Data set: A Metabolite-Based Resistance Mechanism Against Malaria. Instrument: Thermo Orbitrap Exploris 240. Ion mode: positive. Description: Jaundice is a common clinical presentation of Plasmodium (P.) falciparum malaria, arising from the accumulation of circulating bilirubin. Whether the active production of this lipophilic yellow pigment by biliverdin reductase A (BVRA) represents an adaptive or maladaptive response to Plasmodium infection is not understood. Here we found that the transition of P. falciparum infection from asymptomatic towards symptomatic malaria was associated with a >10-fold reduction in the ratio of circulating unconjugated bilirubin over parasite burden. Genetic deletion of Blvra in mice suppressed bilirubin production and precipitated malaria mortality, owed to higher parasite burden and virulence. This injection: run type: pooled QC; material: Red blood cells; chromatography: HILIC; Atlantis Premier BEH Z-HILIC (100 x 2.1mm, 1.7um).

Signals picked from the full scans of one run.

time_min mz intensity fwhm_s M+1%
8.64 144.1017 4.3e5 7 8
8.64 446.8868 8.8e4 18 -
8.64 166.0859 8.3e4 62 -
8.64 310.9123 8.2e4 20 -
8.66 132.1016 4.7e5 25 -
8.66 241.1543 1.4e5 30 -
8.66 112.0948 1.1e5 62 -
8.66 69.0446 7.5e4 61 -
8.67 378.8996 1.1e5 19 -
8.67 231.1699 7.5e4 8 -
8.70 232.8962 1.1e5 13 -
8.72 194.1172 5.1e5 33 -
8.72 305.1477 4.7e5 10 12
8.72 118.0860 4.5e5 10 -
8.72 139.1227 3.4e5 33 -
8.72 145.1697 7.2e4 60 -
8.73 117.1384 1.2e5 61 -
8.75 261.1441 3.9e5 6 12
8.75 144.1380 8.0e4 62 -
8.77 130.1588 3.6e5 56 -
8.77 72.0806 3.1e5 66 5
8.77 368.2192 9.5e4 13 -
8.77 233.0782 7.3e4 45 -
8.78 88.0755 2.6e5 37 -
8.78 184.0900 8.5e4 12 -
8.81 230.0954 6.3e5 8 10
8.81 118.0860 4.7e5 18 -
8.81 113.1071 4.7e5 9 -
8.81 187.1074 1.7e5 7 11
8.83 245.1063 4.1e5 10 10
8.84 494.8108 3.9e5 3 -
8.84 184.9852 3.0e5 15 -
8.84 470.8108 2.3e5 3 -
8.84 303.8832 1.7e5 3 -
8.84 274.0852 1.5e5 10 10
8.84 511.8371 1.2e5 4 -
8.84 492.8155 7.7e4 4 -
8.87 267.0882 1.1e5 6 -
8.89 195.1225 2.3e5 19 12
8.89 283.0621 9.1e4 11 -
8.90 176.0291 1.6e5 7 -
8.90 74.0977 1.2e5 8 -
8.92 184.9852 3.3e5 12 -
8.94 114.0659 2.6e5 24 -
8.94 185.9830 2.2e5 21 -
8.94 86.0598 9.5e4 10 -
8.94 278.1229 8.7e4 14 22
8.95 247.1397 1.4e5 10 15
8.95 172.1329 9.3e4 61 -
8.97 83.0602 1.9e5 12 -
8.97 132.0674 1.4e5 6 -
8.98 300.2012 1.2e5 59 -
8.98 384.1494 1.0e5 11 -
9.00 167.1540 1.5e5 70 -
9.00 406.1312 1.5e5 10 16
9.01 176.0403 6.4e5 13 5
9.01 438.1787 5.9e5 4 15
9.01 307.1095 5.2e5 5 11
9.01 136.0478 5.1e5 13 -
9.01 509.2466 4.0e5 4 23
9.01 192.0142 3.2e5 9 -
9.01 569.2477 3.0e5 6 11
9.01 432.1706 2.7e5 5 14
9.01 678.3348 2.1e5 5 -
9.01 323.0834 1.9e5 5 -
9.01 329.0914 1.6e5 5 -
9.01 454.1527 1.4e5 7 -
9.01 460.1607 1.4e5 4 -
9.01 700.3172 1.3e5 5 -
9.01 244.0277 1.2e5 9 -
9.01 422.1051 1.1e5 11 -
9.01 809.4044 8.9e4 4 -
9.01 301.1015 7.2e4 8 -
9.03 152.0218 2.2e5 13 -
9.03 264.1428 1.9e5 7 -
9.03 525.2840 1.5e5 5 -
9.03 249.1553 1.3e5 12 -
9.03 277.1043 1.0e5 35 -
9.04 447.1262 9.2e4 3 -
9.04 298.9804 9.2e4 4 -
9.04 536.1738 8.8e4 4 -
9.04 405.1046 7.9e4 6 -
9.07 114.0659 5.4e5 16 -
9.07 94.0618 2.2e5 9 -
9.07 128.0704 8.9e4 114 -
9.07 438.3781 7.1e4 60 -
9.09 120.0653 2.2e5 3 -
9.09 162.1122 1.7e5 32 -
9.09 378.1775 1.7e5 5 -
9.09 356.1956 1.1e5 5 -
9.09 400.1593 1.1e5 7 -
9.10 113.1071 4.3e5 10 -
9.10 132.1016 4.2e5 35 -
9.14 264.0855 7.0e4 18 -
9.15 194.1172 4.2e5 18 -
9.17 122.0809 8.0e4 8 -
9.21 126.0217 6.1e5 8 3
9.21 124.0787 3.0e5 9 -
9.21 88.0755 2.6e5 27 7
9.21 164.0291 2.5e5 10 -
9.21 169.9855 2.3e5 8 -
9.21 102.1275 2.2e5 42 -
9.21 185.9594 1.2e5 8 -
9.23 247.1083 4.6e5 13 -
9.23 129.0656 4.5e5 9 6
9.23 74.0600 1.9e5 17 -
9.23 180.0030 1.7e5 10 -
9.23 102.0547 1.3e5 8 -
9.23 368.2191 1.2e5 13 -
9.23 217.1291 9.4e4 9 -
9.23 97.0758 7.9e4 63 -
9.24 494.8108 3.7e5 11 -
9.24 470.8108 1.8e5 12 -
9.24 303.8833 1.6e5 11 -
9.26 146.1649 5.7e5 9 -
9.26 217.1179 1.4e5 13 -
9.28 114.0660 5.2e5 97 -
9.28 118.0860 4.8e5 16 -
9.29 113.1071 4.2e5 6 -
9.29 182.1648 2.1e5 62 -
9.29 114.0911 1.5e5 63 -
9.29 240.1802 1.3e5 34 -
9.29 156.1492 1.1e5 58 -
9.31 139.1227 3.4e5 33 11
9.34 184.1805 2.8e5 53 -
9.34 100.1118 1.6e5 59 -
9.35 143.1540 1.3e5 63 -
9.38 115.1227 4.9e5 19 -
9.38 494.8106 4.6e5 4 -
9.38 157.1333 9.0e4 63 -
9.41 305.1477 1.6e5 15 -
9.41 226.9512 1.1e5 15 -
9.41 242.9251 7.9e4 17 -
9.43 113.1071 4.7e5 9 -
9.43 103.1227 7.0e4 34 -
9.45 344.2273 7.2e4 59 -
9.48 184.1805 2.7e5 8 -
9.51 118.1224 7.1e4 61 -
9.52 239.1485 2.8e5 72 -
9.52 375.3211 1.4e5 30 -
9.52 327.1294 7.6e4 9 -
9.52 228.1954 7.4e4 59 -
9.54 184.9852 3.5e5 49 -
9.54 284.2063 1.2e5 57 -
9.54 74.0977 1.1e5 8 -
9.54 167.0125 8.9e4 44 -
9.54 558.3638 7.2e4 12 -
9.55 247.1083 2.3e5 4 -
9.55 129.1020 1.5e5 61 -
9.55 352.2453 8.7e4 4 -
9.57 299.0432 5.1e5 4 -
9.57 102.1275 2.6e5 21 -
9.57 543.1495 1.4e5 4 -
9.59 298.1538 1.5e5 4 -
9.60 172.0668 3.8e5 11 -
9.60 537.1416 3.4e5 5 -
9.60 748.2742 3.2e5 4 47
9.60 302.1140 2.3e5 15 -
9.60 775.2401 2.3e5 4 -
9.60 186.9807 1.8e5 198 -
9.60 256.1751 1.2e5 62 -
9.62 286.1591 3.5e5 15 -
9.62 88.0753 2.9e5 7 -
9.63 81.9209 4.2e5 13 -
9.63 410.1650 4.0e5 8 -
9.63 541.1137 2.0e5 12 -
9.65 755.2541 6.5e5 12 63
9.65 864.3197 6.1e5 5 62
9.65 132.1017 5.3e5 25 -
9.65 760.3597 3.9e5 13 -
9.65 856.3322 2.3e5 11 -
9.65 336.0518 1.6e5 4 -
9.65 264.1053 1.3e5 7 -
9.66 774.2190 3.4e5 10 49
9.66 239.1335 2.7e5 10 -
9.66 144.0653 2.1e5 5 -
9.66 537.1157 2.1e5 12 -
9.68 239.0880 5.9e5 9 -
9.68 477.2330 4.2e5 10 -
9.68 239.2038 4.0e5 9 -
9.68 539.1173 3.8e5 12 -
9.68 239.0489 2.7e5 9 -
9.68 615.2262 1.7e5 5 -
9.69 119.3016 3.5e5 6 -
9.69 243.1051 3.2e5 8 -
9.69 846.8442 3.1e5 7 -
9.69 123.0551 2.7e5 21 -
9.69 242.0982 2.7e5 10 -
9.69 759.3393 2.5e5 11 -
9.69 191.1023 2.1e5 7 -
9.69 518.1600 1.7e5 13 -
9.71 292.0168 4.5e5 7 -
9.71 241.0931 2.8e5 10 -
9.71 237.0901 1.6e5 9 -
9.71 538.1175 1.3e5 12 -
9.71 81.9766 1.2e5 9 -
9.72 312.1947 5.0e5 15 -
9.72 265.1017 4.9e5 13 -
9.72 99.0910 4.6e5 10 -
9.72 99.0897 2.4e5 10 -
